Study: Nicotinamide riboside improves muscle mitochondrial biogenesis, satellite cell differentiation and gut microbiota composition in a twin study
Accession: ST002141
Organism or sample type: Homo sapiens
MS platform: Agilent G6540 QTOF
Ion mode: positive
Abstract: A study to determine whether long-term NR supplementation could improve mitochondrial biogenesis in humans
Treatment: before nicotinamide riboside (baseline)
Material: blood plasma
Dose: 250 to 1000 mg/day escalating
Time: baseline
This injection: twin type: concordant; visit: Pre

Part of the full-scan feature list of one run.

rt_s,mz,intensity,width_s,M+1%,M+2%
199,630.689,7.9e2,4,-,-
199,1299.383,7.6e2,6,-,-
199,714.648,7.5e2,7,-,-
199,1174.445,7.3e2,6,75,-
199,603.520,5.1e2,9,-,-
199,920.554,4.6e2,4,-,-
199,1382.340,1.1e3,6,-,-
199,1215.421,1.1e3,6,-,-
199,577.369,7.0e2,7,-,-
199,1341.354,6.5e2,6,-,-
199,1384.843,5.9e2,4,136,-
199,1004.521,5.8e2,5,-,-
199,466.291,5.6e2,6,-,-
199,1509.291,4.9e2,4,114,102
199,422.299,4.8e2,6,-,-
199,1428.324,4.3e2,4,47,-
199,1259.898,4.3e2,5,115,-
199,53.617,4.0e2,3,-,-
199,1136.451,3.9e2,6,-,-
200,459.307,1.9e3,8,35,-
200,547.359,1.2e3,8,46,-
200,489.317,1.0e3,7,-,-
200,1257.399,9.3e2,5,93,76
200,517.349,8.3e2,8,-,-
200,635.413,7.3e2,8,-,-
200,1006.519,7.0e2,6,72,-
200,881.577,6.9e2,6,-,-
200,1343.364,6.3e2,5,-,-
200,922.557,4.5e2,6,-,-
200,1256.402,4.3e2,4,-,-
200,503.334,1.8e3,7,40,-
200,385.272,1.3e3,9,30,-
200,1050.495,1.2e3,7,-,-
200,1386.339,1.2e3,6,53,31
200,445.292,1.1e3,9,-,-
200,591.387,9.0e2,8,45,-
200,561.377,7.7e2,2,-,-
200,372.261,7.5e2,5,-,-
200,1594.243,5.8e2,4,102,-
200,446.294,5.4e2,5,-,-
201,1214.423,1.9e3,6,-,-
201,1552.264,1.4e3,6,-,-
201,1554.262,1.4e3,5,29,28
201,429.298,1.3e3,7,35,-
201,533.344,8.8e2,7,-,-
201,1385.338,8.2e2,4,-,-
201,1383.342,8.2e2,6,-,-
201,1550.270,8.0e2,5,-,-
201,1090.478,7.3e2,5,77,-
201,462.766,6.3e2,7,-,-
201,795.616,5.6e2,6,-,-
201,1425.328,5.3e2,6,-,-
201,679.435,4.8e2,6,-,-
201,518.353,4.7e2,6,-,-
201,373.257,4.6e2,6,-,-
201,1172.439,4.4e2,5,-,-
201,1088.475,3.8e2,4,-,-
201,277.105,3.7e2,6,-,-
202,473.323,1.2e3,7,-,-
202,963.540,1.0e3,6,-,-
202,621.397,6.9e2,8,-,-
202,376.805,6.8e2,2,-,-
202,357.241,6.6e2,9,-,-
202,543.734,6.0e2,6,-,-
202,1300.884,4.5e2,5,-,-
202,227.152,4.1e2,5,-,-
202,321.130,3.8e2,6,-,-
202,196.073,1.1e3,5,-,-
202,401.266,1.1e3,10,-,-
203,265.132,5.1e2,7,-,-
204,195.185,5.3e2,3,-,-
204,672.533,4.7e2,2,-,-
204,541.450,4.7e2,3,-,-
204,234.222,3.8e2,7,-,-
205,901.427,1.5e3,2,-,-
205,880.501,1.5e3,2,-,-
205,859.570,1.4e3,2,-,-
205,863.563,1.3e3,2,-,-
205,857.572,1.1e3,2,-,-
205,905.425,8.8e2,2,-,-
205,903.427,8.6e2,4,-,-
205,899.432,7.9e2,3,-,-
205,966.218,7.4e2,4,-,-
205,941.290,7.0e2,4,-,-
205,1227.872,5.6e2,2,-,-
205,918.364,3.8e2,4,-,-
205,783.279,3.8e2,2,-,-
205,897.435,3.7e2,3,-,-
205,1006.076,1.9e3,3,-,-
205,840.640,1.8e3,2,-,-
205,1010.072,1.8e3,3,-,-
205,817.714,1.7e3,2,-,-
205,484.555,1.6e3,9,-,-
205,838.642,1.5e3,2,-,-
205,350.327,1.5e3,7,29,-
205,1004.082,1.5e3,3,-,-
205,882.501,1.2e3,3,-,-
205,861.569,1.2e3,2,-,-
205,1012.070,1.2e3,3,-,-
205,636.414,1.1e3,4,-,-
205,878.502,1.0e3,3,-,-
205,985.147,1.0e3,3,-,-
205,55.990,1.0e3,2,-,-
205,987.146,8.8e2,3,-,-
205,227.173,8.0e2,6,-,-
205,922.363,7.8e2,4,-,-
205,408.626,7.8e2,7,-,-
205,632.421,7.4e2,5,-,-
205,924.355,7.4e2,4,-,-
205,884.496,7.3e2,3,-,-
205,968.213,7.1e2,4,-,-
205,989.140,6.9e2,4,-,-
205,947.284,6.7e2,4,-,-
205,798.783,6.4e2,3,-,-
205,926.354,6.3e2,3,-,-
205,308.295,6.1e2,6,-,-
205,920.364,6.0e2,4,-,-
205,1229.869,5.8e2,3,-,-
205,991.141,5.7e2,2,-,-
205,333.299,5.2e2,4,-,-
205,1014.068,4.7e2,3,-,-
205,391.341,4.3e2,7,-,-
205,497.342,4.2e2,2,-,-
206,334.694,1.9e3,11,-,-
206,560.485,1.7e3,5,-,-
206,486.553,1.7e3,5,-,-
206,264.755,1.6e3,13,-,-
206,116.891,1.3e3,5,-,-
206,710.347,1.3e3,4,-,-
206,558.488,1.2e3,5,-,-
206,562.483,1.1e3,5,-,-
206,482.558,1.0e3,4,-,-
206,634.418,1.0e3,4,-,-
206,708.351,9.3e2,4,-,-
206,945.286,8.9e2,4,-,-
206,784.280,8.2e2,4,-,-
206,964.220,7.4e2,4,-,-
206,959.965,7.0e2,4,-,-
206,564.479,6.9e2,7,-,-
206,786.278,5.8e2,3,-,-
206,706.352,5.7e2,4,-,-
206,1002.082,5.5e2,4,-,-
206,990.103,5.4e2,3,-,-
206,91.966,5.4e2,6,-,-
206,378.325,5.2e2,7,-,-
206,266.753,5.0e2,11,-,-
206,409.373,4.7e2,5,-,-
206,166.087,4.7e2,4,-,-
206,363.308,4.7e2,7,-,-
206,992.104,4.3e2,2,-,-
206,1016.069,4.3e2,2,-,-
206,297.240,4.2e2,7,-,-
206,410.623,1.5e3,7,-,-
206,488.550,1.2e3,4,-,-
206,412.620,1.1e3,12,-,-
206,614.484,8.9e2,7,-,-
206,340.685,7.3e2,12,-,-
206,983.152,6.5e2,3,-,-
206,638.412,4.9e2,4,-,-
206,199.129,4.7e2,4,-,-
206,158.153,4.4e2,7,-,-
206,556.490,4.2e2,8,-,-
206,858.214,3.8e2,2,-,-
207,227.157,4.8e2,6,-,-
207,312.325,3.6e2,4,-,-
208,414.617,7.9e2,6,-,-
208,425.363,4.3e2,6,-,-
208,71.037,7.2e2,6,-,-
210,439.379,7.0e2,7,-,-
210,882.490,4.6e2,4,-,-
211,276.196,1.1e3,15,-,-
211,260.071,5.0e2,6,-,-
211,490.546,4.2e2,10,-,-
211,147.011,4.1e2,4,-,-
211,364.140,4.0e2,5,-,-
211,121.032,3.6e2,4,-,-
212,189.057,9.3e2,6,-,-
212,260.042,8.5e2,4,-,-
212,275.737,6.0e2,10,-,-
212,1010.073,5.6e2,6,-,-
212,996.096,4.8e2,8,-,-
212,319.284,4.3e2,4,-,-
212,435.274,4.0e2,4,-,-
213,336.323,1.6e3,15,-,-
213,496.339,1.1e3,10,-,-
213,594.158,7.3e2,6,55,-
213,299.140,6.6e2,13,-,-
213,190.823,6.6e2,8,-,-
213,227.030,6.3e2,8,-,-
213,239.082,5.6e2,9,-,-
213,269.977,5.1e2,6,-,-
213,994.092,4.6e2,7,-,-
213,659.508,3.8e2,16,-,-
213,524.372,3.7e2,9,-,-
213,988.105,3.7e2,6,-,-
213,336.326,1.6e3,6,-,-
213,244.191,1.2e3,13,-,-
213,366.372,8.3e2,12,-,-
213,758.568,7.1e2,8,55,-
213,468.582,6.9e2,10,-,-
213,546.508,5.1e2,10,-,-
213,620.439,4.7e2,13,-,-
213,313.158,4.4e2,9,-,-
213,694.373,4.2e2,12,-,-
213,229.199,4.0e2,8,-,-
213,219.069,4.0e2,12,-,-
213,710.207,3.9e2,27,-,-
213,453.344,3.7e2,6,-,-
213,398.642,3.6e2,7,-,-
214,376.297,1.5e3,7,-,-
214,225.035,1.1e3,7,-,-
214,312.157,1.1e3,13,-,-
214,364.143,7.5e2,8,-,-
214,301.119,7.4e2,5,-,-
214,320.963,6.6e2,3,-,-
214,992.099,6.3e2,8,-,-
214,618.444,5.5e2,13,-,-
214,786.202,4.2e2,5,-,-
214,272.231,4.2e2,2,-,-
214,222.111,4.0e2,5,-,-
214,548.403,4.0e2,3,-,-
214,145.076,3.8e2,3,-,-
214,308.115,3.6e2,7,-,-
214,337.142,1.7e3,10,-,-
214,283.008,1.1e3,5,-,-
214,114.065,7.5e2,8,-,-
214,470.577,7.4e2,13,-,-
214,472.575,7.4e2,7,-,-
214,547.401,6.3e2,9,-,-
214,275.094,5.5e2,6,-,-
214,990.101,5.2e2,5,-,-
214,258.100,5.1e2,5,-,-
214,81.987,5.0e2,17,-,-
214,251.156,4.4e2,7,-,-
214,171.150,4.1e2,7,-,-
214,337.323,4.0e2,4,-,-
214,616.449,3.6e2,4,-,-
214,297.243,3.6e2,10,-,-
215,244.787,9.5e2,13,-,-
215,322.714,9.2e2,9,-,-
215,542.516,6.0e2,11,-,-
215,346.131,5.7e2,7,-,-
215,675.674,5.6e2,9,-,-
215,322.962,5.5e2,4,-,-
215,557.443,5.4e2,17,-,-
215,378.320,5.1e2,7,-,-
215,288.227,4.6e2,5,-,-
215,665.461,4.1e2,34,-,-
215,466.583,3.9e2,7,-,-
215,522.360,3.7e2,7,-,-
215,974.120,3.5e2,5,-,-
216,408.178,7.3e2,6,-,-
216,394.649,6.0e2,13,-,-
216,234.221,5.9e2,20,-,-
216,544.509,5.5e2,10,-,-
216,248.782,4.7e2,12,-,-
216,101.059,4.0e2,7,-,-
216,760.579,3.9e2,16,-,-
216,213.140,3.7e2,4,-,-
216,277.731,3.7e2,9,-,-
216,800.773,3.7e2,2,-,-
216,227.171,1.0e3,6,-,-
216,520.338,7.2e2,13,-,-
216,318.719,7.2e2,13,-,-
216,114.055,5.6e2,7,-,-
216,396.644,5.1e2,13,-,-
216,392.651,4.5e2,10,-,-
216,525.139,4.1e2,3,-,-
216,497.345,3.6e2,8,-,-
217,226.160,1.3e3,22,-,-
217,320.716,1.2e3,10,-,-
217,196.024,8.9e2,7,-,-
217,197.128,5.3e2,6,-,-
217,688.520,4.4e2,30,-,-
217,324.709,4.3e2,8,-,-
217,139.050,4.2e2,7,-,-
217,224.127,3.9e2,9,-,-
217,538.535,3.8e2,8,-,-
217,122.081,1.5e3,6,-,-
217,707.486,7.0e2,7,-,-
217,181.132,6.5e2,4,-,-
217,338.143,5.8e2,4,-,-
217,323.051,5.4e2,4,-,-
217,168.122,5.1e2,4,-,-
217,672.522,5.1e2,19,-,-
217,615.089,5.0e2,7,-,-
217,169.133,4.5e2,9,-,-
217,840.636,4.1e2,14,-,-
217,446.133,3.9e2,10,-,-
218,350.113,5.9e2,6,-,-
218,288.228,4.9e2,9,-,-
218,815.713,3.8e2,14,-,-
219,243.134,7.0e2,11,-,-
219,157.169,6.3e2,4,-,-
219,195.149,6.1e2,11,-,-
219,272.233,6.1e2,4,-,-
219,796.784,5.3e2,13,-,-
219,358.092,5.0e2,9,-,-
219,798.781,4.8e2,11,-,-
219,111.091,4.6e2,14,-,-
219,679.513,4.3e2,13,-,-
219,402.098,4.1e2,15,-,-
219,794.784,4.0e2,7,-,-
219,246.784,7.3e2,7,-,-
219,363.310,6.8e2,10,-,-
219,396.646,4.0e2,9,-,-
220,375.098,6.6e2,8,-,-
220,242.220,4.7e2,7,-,-
220,340.349,4.5e2,2,-,-
221,384.348,1.1e3,21,-,-
221,541.449,6.5e2,17,-,-
221,205.124,4.9e2,7,-,-
221,584.473,1.2e3,45,-,-
221,707.491,9.0e2,29,-,-
221,170.854,5.8e2,18,-,-
221,222.113,5.6e2,9,-,-
221,305.046,4.5e2,5,-,-
221,335.282,4.2e2,4,-,-
221,142.096,3.9e2,12,-,-
222,273.049,1.1e3,4,-,-
222,659.516,5.4e2,10,-,-
222,131.118,1.5e3,5,-,-
222,199.129,7.1e2,13,-,-
222,304.745,5.3e2,5,-,-
222,702.530,5.3e2,5,56,-
223,290.285,4.8e2,34,-,-
223,454.602,4.5e2,2,-,-
224,224.127,4.2e2,6,-,-
224,498.405,4.1e2,5,-,-
224,241.193,4.0e2,9,-,-
224,243.287,1.2e3,10,-,-
224,206.188,6.1e2,2,-,-
224,283.176,4.9e2,7,-,-
224,280.238,4.1e2,7,-,-
225,312.325,9.6e2,15,-,-
225,333.300,6.9e2,20,-,-
225,59.060,6.6e2,21,-,-
225,428.383,6.4e2,26,-,-
225,286.128,6.2e2,7,-,-
225,181.133,6.0e2,13,-,-
225,566.574,3.9e2,6,-,-
226,395.356,1.2e3,53,-,-
226,565.569,6.3e2,6,58,-
226,352.327,3.8e2,12,-,-
226,358.366,3.6e2,9,-,-
227,453.397,1.1e3,17,-,-
227,664.456,1.0e3,33,-,-
227,311.315,9.7e2,21,-,-
227,164.074,8.9e2,5,-,-
227,199.181,4.9e2,10,-,-
227,148.111,4.2e2,10,-,-
227,185.164,3.6e2,8,-,-
227,147.049,5.5e2,5,-,-
227,150.127,5.2e2,5,-,-
227,440.376,4.5e2,4,-,-
227,364.308,3.9e2,4,-,-
228,114.055,7.4e2,10,-,-
228,109.076,5.8e2,6,-,-
228,319.284,5.6e2,13,-,-
228,210.161,5.4e2,23,-,-
228,251.155,5.2e2,7,-,-
228,372.274,4.5e2,17,-,-
228,364.341,1.5e3,28,-,-
228,119.089,5.9e2,9,-,-
228,347.316,4.7e2,5,-,-
228,498.399,4.2e2,16,-,-
228,453.339,3.9e2,10,-,-
229,537.535,1.2e3,28,-,-
229,422.348,4.6e2,25,-,-
229,208.136,4.4e2,20,-,-
229,89.059,3.6e2,5,-,-
230,199.127,6.3e2,5,-,-
230,281.089,5.9e2,13,-,-
230,226.183,5.9e2,7,-,-
230,614.483,1.4e3,49,-,-
230,141.101,4.7e2,18,-,-
231,378.324,7.3e2,40,-,-
231,195.185,6.5e2,33,-,-
231,385.349,5.3e2,26,-,-
231,675.677,4.4e2,11,-,-
232,96.922,1.0e3,20,-,-
232,541.453,7.1e2,13,-,-
232,351.328,6.8e2,17,-,-
232,309.298,5.9e2,5,-,-
232,262.253,5.0e2,47,-,-
232,111.055,4.7e2,5,-,-
232,672.526,4.6e2,54,-,-
232,155.117,4.3e2,16,-,-
232,229.196,5.8e2,14,-,-
232,98.919,5.3e2,7,-,-
232,383.380,4.4e2,5,-,-
232,363.307,4.2e2,3,-,-
232,142.122,4.2e2,3,-,-
232,113.107,4.1e2,9,-,-
233,365.344,6.6e2,6,-,-
233,381.341,6.2e2,9,-,-
233,131.161,5.9e2,4,-,-
233,223.217,4.5e2,15,-,-
233,289.291,4.3e2,10,-,-
233,422.302,3.8e2,18,-,-
